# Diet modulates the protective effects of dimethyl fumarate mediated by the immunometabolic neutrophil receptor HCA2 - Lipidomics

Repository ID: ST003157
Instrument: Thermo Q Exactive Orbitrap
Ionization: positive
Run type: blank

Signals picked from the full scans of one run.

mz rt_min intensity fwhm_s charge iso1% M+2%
553.407 5.48 1.5e4 77 - - -
869.610 5.48 7.5e3 48 - - -
389.339 5.50 1.8e4 73 1 30 -
934.642 5.50 1.2e4 10 - - -
1217.900 5.50 1.1e4 15 - - -
939.596 5.50 1.1e4 8 1 68 -
935.732 5.50 1.1e4 184 - - -
1188.882 5.50 9.4e3 12 - - -
503.407 5.50 7.6e3 40 - - -
312.326 5.52 3.2e4 19 - - -
642.211 5.52 1.2e4 8 - - -
554.905 5.52 7.4e3 22 - - -
290.284 5.59 2.5e4 42 - - -
817.277 5.59 2.5e4 14 3 122 -
351.325 5.59 1.3e4 25 - - -
313.329 5.59 8.8e3 30 - - -
1216.899 5.59 8.5e3 17 2 170 -
391.318 5.61 1.2e4 57 - - -
604.876 5.61 1.0e4 162 - - -
1218.396 5.61 8.6e3 14 - - -
562.484 5.66 1.4e4 14 - - -
1245.918 5.66 8.4e3 17 1 110 -
612.162 5.68 1.1e4 10 1 59 -
836.624 5.71 3.2e4 13 3 126 -
1246.419 5.73 1.4e4 15 1 43 -
385.044 5.82 1.1e4 7 - - -
367.992 5.82 9.1e3 11 - - -
1123.000 5.82 7.5e3 24 - - -
728.588 5.84 1.3e4 80 1 41 -
1274.938 5.84 1.2e4 14 2 145 -
781.188 5.84 9.2e3 8 1 73 76
512.844 5.84 8.6e3 90 - - -
1143.370 5.84 8.5e3 80 - - -
442.301 5.86 4.4e4 103 1 16 -
855.971 5.86 2.9e4 16 3 138 -
405.334 5.86 1.4e4 68 - - -
684.562 5.86 1.2e4 75 - - -
646.738 5.86 9.3e3 11 - - -
420.319 5.86 8.0e3 101 - - -
576.844 5.86 7.6e3 148 - - -
938.752 5.89 7.9e3 103 - - -
468.900 5.91 1.9e4 231 - - -
550.904 5.91 7.5e3 79 - - -
875.319 5.93 2.8e4 15 3 142 -
522.872 5.93 1.9e4 251 - - -
661.249 5.93 1.5e4 18 - - -
536.888 5.93 1.5e4 187 - - -
660.998 5.93 8.9e3 11 2 93 -
419.315 5.96 2.6e4 114 - - -
627.603 5.96 8.7e3 46 - - -
1303.961 5.96 8.1e3 11 2 125 -
894.668 6.03 2.7e4 14 3 149 -
421.328 6.03 2.4e4 116 - - -
626.599 6.03 1.7e4 51 - - -
457.271 6.03 1.3e4 92 - - -
1332.982 6.03 8.1e3 11 2 137 -
640.536 6.03 8.1e3 80 - - -
596.510 6.03 7.8e3 93 - - -
440.869 6.05 1.0e4 153 - - -
670.242 6.05 1.0e4 41 - - -
381.373 6.08 2.1e4 81 1 28 -
675.509 6.08 1.2e4 20 2 84 -
675.759 6.08 1.1e4 18 2 67 -
1523.978 6.10 7.4e3 24 - - -
455.314 6.12 1.7e4 42 1 28 -
360.324 6.12 1.3e4 10 - - -
896.005 6.12 7.8e3 20 - - -
403.355 6.14 1.3e4 56 - - -
671.244 6.14 8.6e3 25 1 62 -
471.106 6.14 7.9e3 23 - - -
326.342 6.17 2.7e4 8 1 28 -
914.015 6.17 2.4e4 17 - - -
690.020 6.17 9.5e3 13 2 119 -
1362.505 6.17 7.6e3 14 2 99 -
690.271 6.19 1.6e4 10 2 47 -
750.565 6.19 1.0e4 13 1 51 -
395.389 6.21 1.2e4 105 - - -
914.350 6.24 3.2e4 17 1 27 -
914.684 6.24 2.4e4 17 - - -
915.020 6.24 1.8e4 16 - - -
508.458 6.26 7.5e3 81 - - -
933.363 6.31 2.1e4 15 3 142 -
304.300 6.31 1.7e4 52 1 27 -
658.848 6.31 1.1e4 128 - - -
705.033 6.36 8.0e3 13 - - -
695.535 6.39 1.3e4 40 1 47 -
704.781 6.39 1.1e4 15 - - -
716.231 6.43 9.1e3 9 1 69 56
620.493 6.48 2.2e4 28 1 43 -
952.708 6.48 1.6e4 21 3 152 -
719.292 6.48 1.2e4 13 2 51 -
642.476 6.48 8.5e3 23 - - -
719.543 6.50 1.1e4 17 - - -
954.050 6.50 8.7e3 13 - - -
344.295 6.53 2.4e4 8 1 36 -
972.058 6.57 1.3e4 20 3 190 -
733.552 6.57 8.3e3 19 2 127 -
733.801 6.62 8.6e3 21 2 84 -
568.470 6.67 3.1e4 12 1 39 -
646.864 6.67 9.4e3 159 - - -
554.832 6.67 7.4e3 87 - - -
991.404 6.69 1.6e4 15 3 139 -
686.179 6.69 1.6e4 10 1 58 50
973.060 6.69 1.2e4 21 - - -
417.371 6.69 9.5e3 35 - - -
748.812 6.69 8.4e3 10 - - -
588.510 6.72 1.5e4 11 1 58 -
855.206 6.72 9.6e3 8 - - -
578.876 6.72 9.6e3 231 - - -
922.758 6.72 8.1e3 96 - - -
857.205 6.72 7.5e3 10 - - -
815.215 6.74 1.4e4 8 1 65 76
644.833 6.74 8.3e3 60 - - -
748.311 6.76 8.7e3 18 - - -
762.822 6.78 1.2e4 14 - - -
626.216 6.80 2.3e4 49 1 60 34
992.744 6.80 1.0e4 17 - - -
1011.754 6.83 9.1e3 23 - - -
521.382 6.85 1.3e4 56 - - -
516.427 6.85 8.6e3 57 - - -
1010.751 6.85 8.6e3 7 - - -
629.619 6.92 1.5e4 37 1 24 -
1011.086 6.92 1.3e4 17 3 96 -
777.584 6.94 8.3e3 17 - - -
485.304 6.97 9.2e3 65 - - -
449.362 7.02 1.5e4 24 - - -
628.615 7.07 3.1e4 39 - - -
448.349 7.07 2.0e4 86 - - -
318.316 7.21 1.0e4 67 - - -
614.600 7.28 9.4e3 42 - - -
470.902 7.30 7.6e3 315 - - -
667.564 7.38 2.6e4 25 1 41 -
494.567 7.38 2.4e4 30 1 38 -
1153.325 7.38 9.7e3 19 1 71 34
806.355 7.38 8.0e3 10 - - -
456.478 7.40 7.9e3 30 - - -
1210.818 7.43 1.7e4 9 1 76 26
1231.748 7.43 1.2e4 9 1 93 -
1215.772 7.43 1.2e4 12 1 93 -
393.339 7.52 1.6e4 42 - - -
790.250 7.52 1.1e4 9 1 67 46
394.347 7.57 1.9e4 76 - - -
395.351 7.67 7.8e3 70 - - -
456.886 7.71 1.1e4 387 - - -
610.578 7.71 9.2e3 22 - - -
889.233 7.73 1.5e4 9 - - -
890.233 7.73 1.4e4 8 1 88 54
614.821 7.78 7.4e3 75 - - -
761.201 7.80 1.0e4 11 1 77 36
760.200 7.83 1.2e4 10 - - -
700.236 7.99 2.6e4 27 - - -
701.237 7.99 1.9e4 9 1 52 28
640.589 8.07 1.9e4 27 1 42 -
904.602 8.31 1.2e4 34 1 43 -
367.993 8.34 1.0e4 10 - - -
387.024 8.34 8.4e3 10 - - -
519.140 8.34 7.5e3 10 - - -
405.421 8.41 9.5e3 20 - - -
931.621 8.43 8.2e3 42 - - -
544.458 8.51 8.3e3 39 - - -
703.562 8.56 1.9e4 25 1 45 -
549.413 8.56 1.6e4 39 - - -
725.543 8.58 1.8e4 32 1 45 -
471.343 8.58 8.5e3 52 - - -
451.452 8.65 1.3e4 88 - - -
429.332 8.65 1.2e4 50 - - -
473.434 8.65 1.1e4 95 1 40 -
332.332 8.65 7.5e3 99 - - -
894.189 8.68 8.6e3 7 1 68 76
865.270 8.73 1.0e4 7 1 70 -
864.270 8.75 1.1e4 8 - - -
707.595 8.80 2.4e4 26 - - -
708.598 8.87 9.6e3 26 - - -
930.617 8.89 1.4e4 45 - - -
550.417 8.89 9.9e3 18 - - -
469.379 8.91 2.4e4 67 1 32 -
525.393 8.91 1.5e4 52 - - -
963.254 8.91 1.5e4 8 1 61 77
443.348 8.96 1.0e4 73 1 43 -
625.553 9.01 2.4e4 22 1 36 -
834.221 9.10 2.2e4 10 - - -
835.222 9.10 1.9e4 10 1 76 50
758.572 9.13 7.9e3 37 - - -
547.402 9.23 2.5e4 13 1 33 -
695.534 9.23 1.5e4 27 1 48 -
673.553 9.30 1.4e4 27 1 40 -
774.256 9.35 2.6e4 18 1 72 59
729.557 9.45 7.5e3 21 1 56 -
918.618 9.47 8.9e3 29 - - -
638.610 9.52 2.7e4 19 1 45 -
407.046 9.57 1.3e4 10 - - -
945.637 9.69 9.4e3 34 - - -
668.621 9.74 2.9e4 20 1 44 -
400.984 9.74 9.4e3 7 - - -
387.024 9.74 8.3e3 14 - - -
539.408 9.76 4.8e4 57 1 38 -
577.127 9.76 2.3e4 8 1 45 27
944.633 9.76 1.8e4 37 - - -
418.996 9.76 1.7e4 8 - - -
461.043 9.76 1.7e4 8 1 31 -
517.425 9.76 1.6e4 66 - - -
753.615 9.76 1.1e4 34 - - -
489.056 9.76 8.6e3 8 - - -
367.993 9.76 8.4e3 13 - - -
551.504 9.83 8.7e3 33 - - -
662.502 9.86 3.1e4 35 1 48 -
641.839 10.00 8.2e3 63 - - -
602.860 10.03 7.9e3 78 - - -
561.505 10.03 7.8e3 62 - - -
535.432 10.05 1.4e4 30 - - -
916.797 10.05 9.5e3 15 - - -
597.896 10.05 8.6e3 46 - - -
509.454 10.07 1.1e4 18 - - -
520.915 10.07 1.1e4 37 - - -
473.399 10.07 8.8e3 108 - - -
514.482 10.07 8.8e3 11 - - -
584.892 10.07 8.5e3 52 - - -
764.810 10.07 8.2e3 8 - - -
465.101 10.07 7.5e3 113 - - -
611.384 10.09 9.2e3 21 - - -
505.862 10.12 1.1e4 19 - - -
768.823 10.12 9.1e3 19 - - -
549.542 10.12 7.7e3 14 - - -
1343.926 10.14 2.4e4 19 - - -
938.284 10.14 1.8e4 7 1 87 -
1046.801 10.14 1.7e4 15 - - -
485.395 10.14 1.4e4 135 - - -
517.459 10.14 1.1e4 53 - - -
616.876 10.14 9.9e3 34 - - -
543.147 10.14 9.5e3 129 - - -
588.902 10.14 8.0e3 11 - - -
704.411 10.16 1.8e4 24 - - -
852.521 10.16 1.7e4 19 - - -
978.633 10.16 1.4e4 27 - - -
440.869 10.16 1.0e4 38 - - -
482.857 10.16 9.9e3 64 - - -
550.218 10.16 8.8e3 130 - - -
833.240 10.16 7.7e3 23 - - -
288.922 10.18 1.6e4 517 - - -
920.839 10.18 1.2e4 12 - - -
618.830 10.18 1.1e4 34 - - -
457.362 10.18 9.7e3 26 - - -
512.523 10.18 9.5e3 208 - - -
1321.982 10.20 2.7e4 34 - - -
728.467 10.20 2.5e4 25 - - -
564.859 10.20 1.8e4 46 - - -
632.847 10.20 1.6e4 79 - - -
937.744 10.20 1.5e4 25 - - -
452.929 10.20 1.5e4 555 - - -
753.421 10.20 1.3e4 23 - - -
500.932 10.20 1.2e4 8 - - -
428.884 10.20 1.2e4 78 - - -
750.792 10.20 1.1e4 13 - - -
577.572 10.20 1.1e4 8 - - -
612.862 10.20 9.8e3 17 - - -
670.408 10.20 8.7e3 20 - - -
721.505 10.23 4.6e4 24 - - -
496.268 10.23 2.5e4 27 - - -
851.517 10.23 2.0e4 25 - - -
562.455 10.23 1.7e4 28 - - -
491.442 10.23 1.4e4 23 - - -
642.873 10.23 1.1e4 31 - - -
855.826 10.23 1.1e4 16 - - -
791.824 10.23 1.1e4 9 - - -
480.901 10.23 8.2e3 68 - - -
383.331 10.23 7.5e3 583 - - -
667.446 10.25 2.4e4 23 1 49 -
1056.745 10.25 1.8e4 12 - - -
846.494 10.25 1.3e4 23 - - -
644.829 10.25 9.3e3 16 - - -
688.443 10.27 4.2e4 25 - - -
424.898 10.27 1.4e4 495 - - -
553.334 10.27 1.3e4 27 - - -
494.461 10.27 1.3e4 29 - - -
557.878 10.27 1.2e4 9 - - -
465.449 10.27 1.1e4 142 - - -
466.431 10.27 9.3e3 76 - - -
1821.946 10.29 2.2e4 27 - - -
1622.965 10.29 1.2e4 26 - - -
327.077 10.29 1.1e4 28 - - -
414.868 10.29 9.0e3 17 - - -
776.835 10.29 8.9e3 23 - - -
1075.709 10.31 1.3e4 24 - - -
1055.742 10.31 1.3e4 20 - - -
714.851 10.31 1.1e4 56 - - -
723.659 10.33 2.9e4 13 1 55 -
526.394 10.33 2.7e4 27 - - -
1342.924 10.33 2.4e4 23 - - -
541.364 10.33 1.9e4 29 - - -
550.844 10.33 1.3e4 22 - - -
468.900 10.33 1.3e4 22 - - -
590.860 10.33 1.2e4 74 - - -
750.521 10.33 1.1e4 23 - - -
616.877 10.33 1.1e4 322 - - -
672.860 10.33 9.5e3 27 - - -
646.863 10.33 8.7e3 98 - - -
694.494 10.35 2.0e4 24 1 48 -
935.730 10.35 1.8e4 13 - - -
439.202 10.35 1.8e4 23 - - -
1522.969 10.35 1.6e4 12 - - -
534.872 10.35 1.2e4 41 - - -
578.874 10.35 1.1e4 28 - - -
489.429 10.35 9.3e3 70 - - -
1127.871 10.35 8.5e3 11 - - -
780.634 10.38 3.4e4 23 1 66 -
531.440 10.38 2.2e4 52 1 44 -
704.521 10.38 2.2e4 18 1 66 -
563.502 10.38 2.1e4 22 - - -
908.239 10.38 1.6e4 10 1 86 -
754.617 10.38 1.4e4 25 - - -
548.890 10.38 1.2e4 412 - - -
438.378 10.38 1.1e4 39 - - -
750.792 10.38 1.0e4 11 - - -
911.236 10.38 9.5e3 10 - - -
269.247 10.38 9.0e3 19 - - -
1002.781 10.40 2.3e4 12 1 90 -
1221.990 10.40 2.2e4 39 - - -
859.815 10.40 1.2e4 7 - - -
946.777 10.40 1.0e4 41 - - -
522.441 10.40 9.6e3 24 - - -
298.347 10.40 8.9e3 448 - - -
1022.001 10.40 7.5e3 22 - - -
700.835 10.43 1.4e4 57 - - -
748.486 10.43 8.4e3 16 - - -
561.449 10.45 1.7e4 33 - - -
577.444 10.45 8.6e3 29 - - -
316.954 10.47 1.8e4 574 - - -
777.535 10.49 3.8e4 24 - - -
845.526 10.49 2.3e4 12 1 50 -
794.525 10.49 9.9e3 24 - - -
914.513 10.49 7.4e3 19 - - -
972.786 10.52 7.6e3 11 - - -
778.538 10.56 1.7e4 21 - - -
913.511 10.56 1.4e4 18 - - -
767.505 10.56 1.1e4 25 - - -
981.498 10.56 1.0e4 14 - - -
978.803 10.56 8.1e3 13 - - -
810.285 10.63 2.6e4 19 1 68 56
550.629 10.68 5.2e4 15 1 48 11
567.439 10.68 1.1e4 74 - - -
495.381 10.73 1.7e4 37 - - -
803.551 10.73 1.0e4 19 - - -
490.426 10.75 5.3e4 37 - - -
713.581 10.75 2.3e4 21 1 56 -
735.564 10.75 2.2e4 22 - - -
433.452 10.77 1.1e4 23 - - -
511.356 10.80 8.7e3 37 - - -
518.459 10.80 8.4e3 34 - - -
882.561 10.82 3.6e4 14 1 60 22
958.757 10.82 2.4e4 17 1 51 -
734.571 10.82 1.5e4 25 - - -
736.569 10.82 1.1e4 16 - - -
563.467 10.82 1.1e4 14 - - -
922.313 10.82 7.5e3 106 - - -
585.449 10.82 7.5e3 15 - - -
496.385 10.82 7.4e3 30 - - -
848.272 10.84 4.0e4 11 - - -
849.273 10.84 3.5e4 10 1 78 42
491.429 10.84 1.8e4 37 - - -
509.456 10.86 9.9e3 89 - - -
546.490 10.86 9.4e3 136 - - -
951.727 10.89 8.3e3 78 - - -
684.863 10.89 7.7e3 68 - - -
587.466 10.91 1.9e4 24 - - -
760.586 10.91 1.8e4 30 1 46 -
786.602 10.93 5.3e4 29 1 46 -
1136.877 10.93 9.7e3 18 1 79 -
692.524 11.00 1.6e4 22 1 36 -
551.504 11.00 1.4e4 16 1 41 -
958.648 11.00 1.0e4 23 1 63 -
721.646 11.02 2.0e4 27 1 56 -
549.450 11.02 1.0e4 53 - - -
545.456 11.07 8.7e3 23 - - -
588.469 11.07 8.6e3 27 - - -
581.456 11.07 8.0e3 37 - - -
651.146 11.09 3.0e4 11 1 58 -
465.429 11.09 2.7e4 178 - - -
1422.982 11.09 1.0e4 40 - - -
359.028 11.09 9.7e3 9 - - -
870.801 11.09 8.2e3 22 - - -
429.089 11.11 2.1e4 11 1 33 -
385.044 11.13 1.2e4 12 - - -
914.730 11.16 2.2e4 14 1 53 31
978.804 11.18 8.3e3 21 - - -
471.379 11.20 1.2e4 121 - - -
922.759 11.20 7.9e3 91 - - -
1092.853 11.25 1.8e4 13 1 73 -
744.556 11.32 1.5e4 20 - - -
739.572 11.37 7.6e3 19 - - -
666.642 11.44 5.0e4 15 1 44 11
559.520 11.44 3.9e4 15 1 35 -
537.538 11.44 3.7e4 18 1 34 -
639.498 11.47 1.0e4 38 - - -
939.828 11.54 1.2e4 13 1 75 -
662.595 11.54 1.0e4 21 - - -
961.808 11.57 5.2e4 12 1 60 21
1048.829 11.57 2.4e4 13 1 66 26
870.706 11.59 2.0e4 15 1 52 -
575.466 11.59 1.2e4 29 - - -
1012.307 11.59 1.0e4 9 - - -
